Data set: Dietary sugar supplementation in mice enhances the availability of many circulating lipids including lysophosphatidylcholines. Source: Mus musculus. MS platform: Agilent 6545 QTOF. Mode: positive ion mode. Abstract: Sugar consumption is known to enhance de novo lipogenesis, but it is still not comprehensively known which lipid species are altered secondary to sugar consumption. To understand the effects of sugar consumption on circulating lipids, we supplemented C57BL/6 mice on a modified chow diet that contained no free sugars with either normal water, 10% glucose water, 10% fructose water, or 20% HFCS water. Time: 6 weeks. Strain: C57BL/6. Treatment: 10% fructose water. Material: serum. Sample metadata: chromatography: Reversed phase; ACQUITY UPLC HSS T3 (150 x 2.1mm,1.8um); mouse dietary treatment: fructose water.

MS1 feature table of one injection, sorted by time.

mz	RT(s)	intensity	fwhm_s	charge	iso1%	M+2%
283.3	666	1.1e3	12	-	-	-
319.3	666	5.1e2	6	-	-	-
848.5	666	3.6e2	42	-	-	-
549.4	666	2.1e3	7	1	31	-
549.9	666	1.3e3	6	-	-	-
1080.8	666	6.5e2	6	1	62	-
283.3	669	1.2e3	45	-	-	-
628.2	671	6.6e2	6	1	62	-
792.8	672	5.5e2	6	-	-	-
527.4	672	2.0e3	7	1	33	-
527.9	672	1.1e3	6	-	-	-
582.5	672	4.9e2	4	-	-	-
1012.7	672	3.4e2	12	-	-	-
1036.8	673	9.4e2	5	1	56	-
723.6	673	8.4e2	6	1	48	-
748.8	673	4.4e2	5	-	-	-
704.5	673	4.2e2	13	-	-	-
484.4	673	3.3e2	6	-	-	-
362.3	674	4.6e2	6	-	-	-
616.0	674	3.9e2	6	-	-	-
990.7	674	3.8e2	7	-	-	-
401.3	676	4.0e2	7	-	-	-
748.8	676	4.0e2	8	-	-	-
440.5	676	3.6e2	4	-	-	-
505.9	678	7.2e2	7	-	-	-
848.5	678	3.9e2	17	-	-	-
992.7	679	1.0e3	7	1	51	-
660.8	679	6.0e2	114	-	-	-
946.8	679	3.5e2	6	-	-	-
505.4	680	1.6e3	5	1	25	-
224.9	680	4.0e2	3	-	-	-
638.0	680	3.4e2	6	-	-	-
440.5	681	4.0e2	5	-	-	-
340.4	682	6.3e2	16	-	-	-
412.9	682	3.4e2	9	-	-	-
483.4	684	1.2e3	8	-	-	-
792.8	684	6.0e2	11	-	-	-
858.7	685	3.3e2	28	-	-	-
224.9	685	3.3e2	3	-	-	-
948.7	685	1.1e3	6	1	54	-
440.5	685	5.1e2	3	-	-	-
549.9	685	4.1e2	15	-	-	-
748.8	686	3.6e2	3	-	-	-
682.8	687	5.4e2	72	-	-	-
483.9	687	5.0e2	6	-	-	-
440.4	687	4.9e2	7	-	-	-
632.8	688	3.6e2	20	-	-	-
484.4	688	5.0e2	22	-	-	-
336.3	689	4.1e2	9	-	-	-
440.5	689	6.2e2	6	-	-	-
236.9	689	3.9e2	21	-	-	-
527.9	689	3.5e2	14	-	-	-
748.8	691	3.5e2	3	-	-	-
527.5	691	6.3e2	7	-	-	-
461.3	691	5.0e2	5	-	-	-
571.9	691	3.2e2	5	-	-	-
659.5	692	4.0e2	9	-	-	-
760.5	692	4.4e2	56	-	-	-
439.3	692	4.0e2	4	-	-	-
593.9	692	3.4e2	5	-	-	-
526.4	693	1.4e3	6	-	-	-
540.5	693	9.0e2	5	-	-	-
456.4	693	5.8e2	5	-	-	-
904.7	693	1.4e3	7	1	53	-
276.3	693	1.2e3	8	-	-	-
461.9	694	4.7e2	4	-	-	-
461.4	694	6.2e2	6	-	-	-
792.8	694	5.6e2	12	-	-	-
150.0	695	5.5e2	7	-	-	-
748.8	695	4.0e2	6	-	-	-
505.4	695	3.8e2	9	-	-	-
167.0	695	3.3e2	3	-	-	-
492.4	696	1.4e3	6	1	47	-
435.3	696	3.3e2	3	-	-	-
429.2	697	7.8e2	6	-	-	-
440.5	697	4.3e2	5	-	-	-
412.9	697	3.8e2	11	-	-	-
704.5	697	3.5e2	4	-	-	-
414.3	697	1.1e3	5	-	-	-
279.2	697	4.1e2	6	-	-	-
716.4	697	3.3e2	12	-	-	-
236.9	698	3.4e2	5	-	-	-
968.8	698	3.4e2	10	-	-	-
434.8	699	4.7e2	74	-	-	-
880.7	699	3.4e2	7	-	-	-
860.7	702	1.4e3	6	1	48	-
792.8	702	4.6e2	5	-	-	-
549.9	702	3.3e2	4	-	-	-
748.8	705	3.2e2	10	-	-	-
505.4	705	3.4e2	10	-	-	-
484.4	706	4.0e2	18	-	-	-
615.5	706	4.3e2	16	-	-	-
224.9	706	3.8e2	13	-	-	-
716.4	707	3.7e2	28	-	-	-
816.6	709	1.4e3	6	1	48	-
459.4	710	6.5e2	6	-	-	-
536.4	710	7.6e2	6	-	-	-
409.3	710	7.2e2	6	-	-	-
472.4	710	7.2e2	6	-	-	-
259.2	710	4.8e2	4	-	-	-
